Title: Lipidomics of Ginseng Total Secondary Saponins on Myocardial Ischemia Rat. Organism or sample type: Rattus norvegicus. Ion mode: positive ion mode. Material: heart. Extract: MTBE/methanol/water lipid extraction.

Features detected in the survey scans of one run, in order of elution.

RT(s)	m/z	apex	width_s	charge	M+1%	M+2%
1047	810.600	7.7e3	58	-	-	-
1051	815.490	6.6e3	16	-	-	-
1052	878.818	7.1e3	6	-	-	-
1052	454.292	4.0e3	15	-	-	-
1053	794.601	8.0e3	7	-	-	-
1053	768.553	4.6e3	4	-	-	-
1055	442.389	3.1e3	4	-	-	-
1055	792.556	2.1e3	7	-	-	-
1060	905.679	7.9e3	12	-	-	-
1060	804.545	4.9e3	13	-	-	-
1063	984.895	6.5e3	14	-	-	-
1065	959.882	8.2e3	9	-	-	-
1069	885.787	7.5e3	7	-	-	-
1071	912.807	6.3e3	7	-	-	-
1072	794.601	6.3e3	12	-	-	-
1078	792.553	4.8e3	10	-	-	-
1083	905.680	5.0e3	17	-	-	-
1084	786.600	5.5e3	11	-	-	-
1085	804.545	6.4e3	12	-	-	-
1085	815.490	4.9e3	26	-	-	-
1091	782.568	6.4e3	20	-	-	-
1092	816.583	4.9e3	13	-	-	-
1099	792.553	4.4e3	5	-	-	-
1103	454.293	4.5e3	9	-	-	-
1104	810.625	7.7e3	22	-	-	-
1105	815.490	5.3e3	21	-	-	-
1111	804.546	5.9e3	33	-	-	-
1111	681.518	3.9e3	8	-	-	-
1112	986.911	7.0e3	14	-	-	-
1112	447.344	4.0e3	8	-	-	-
1114	703.499	3.2e3	5	-	-	-
1140	786.602	3.6e3	7	-	-	-
1147	681.518	3.7e3	5	-	-	-
1153	794.601	5.3e3	10	-	-	-
1154	819.515	4.2e3	9	-	-	-
1156	815.492	7.0e3	23	-	-	-
1157	905.679	4.5e3	5	-	-	-
1161	454.293	5.9e3	17	-	-	-
1170	804.545	5.6e3	37	-	-	-
1174	590.237	7.0e3	41	-	-	-
1175	426.218	5.9e3	22	-	-	-
1185	681.518	5.5e3	7	-	-	-
1185	810.599	4.3e3	7	-	-	-
1189	414.269	2.7e3	7	-	-	-
1193	810.600	4.6e3	17	-	-	-
1194	442.192	3.3e3	7	-	-	-
1200	454.292	4.3e3	18	-	-	-
1203	810.625	6.4e3	39	-	-	-
1215	426.218	5.6e3	21	-	-	-
1223	454.293	5.7e3	22	-	-	-
1224	794.601	6.1e3	9	-	-	-
1225	447.344	3.6e3	13	-	-	-
1234	426.218	5.2e3	21	-	-	-
1235	590.237	6.7e3	36	-	-	-
1235	681.518	4.9e3	15	-	-	-
1241	810.625	6.9e3	35	-	-	-
1244	804.546	4.1e3	32	-	-	-
1277	815.490	6.3e3	13	-	-	-
1277	454.293	5.0e3	16	-	-	-
1281	804.546	6.2e3	23	-	-	-
1285	426.218	3.8e3	4	-	-	-
1288	827.440	4.0e3	4	-	-	-
1305	794.601	4.3e3	19	-	-	-
1313	810.625	7.1e3	21	-	-	-
1314	905.679	3.7e3	12	-	-	-
1314	442.191	2.9e3	10	-	-	-
1319	426.218	6.2e3	17	-	-	-
1332	815.490	5.1e3	65	-	-	-
1332	430.243	4.0e3	17	-	-	-
1337	819.516	3.3e3	11	-	-	-
1337	426.218	4.0e3	9	-	-	-
1345	442.192	2.5e3	11	-	-	-
1348	454.293	4.5e3	16	-	-	-
1349	794.602	4.6e3	9	-	-	-
1362	590.237	7.0e3	8	-	-	-
1364	442.191	3.7e3	7	-	-	-
1367	442.389	2.2e3	11	-	-	-
1376	426.218	4.3e3	24	-	-	-
1377	905.679	3.7e3	7	-	-	-
1378	447.345	2.5e3	8	-	-	-
1389	794.602	5.0e3	26	-	-	-
1390	681.518	5.5e3	15	-	-	-
1398	426.218	4.2e3	18	-	-	-
1399	905.680	2.8e3	9	-	-	-
1400	717.467	4.4e3	8	-	-	-
1405	430.244	5.9e3	11	-	-	-
1405	454.293	3.3e3	16	-	-	-
1406	819.516	3.8e3	5	-	-	-
1421	454.292	3.9e3	10	-	-	-
1422	463.318	3.8e3	9	-	-	-
1423	447.344	4.5e3	4	-	-	-
1426	442.192	4.2e3	13	-	-	-
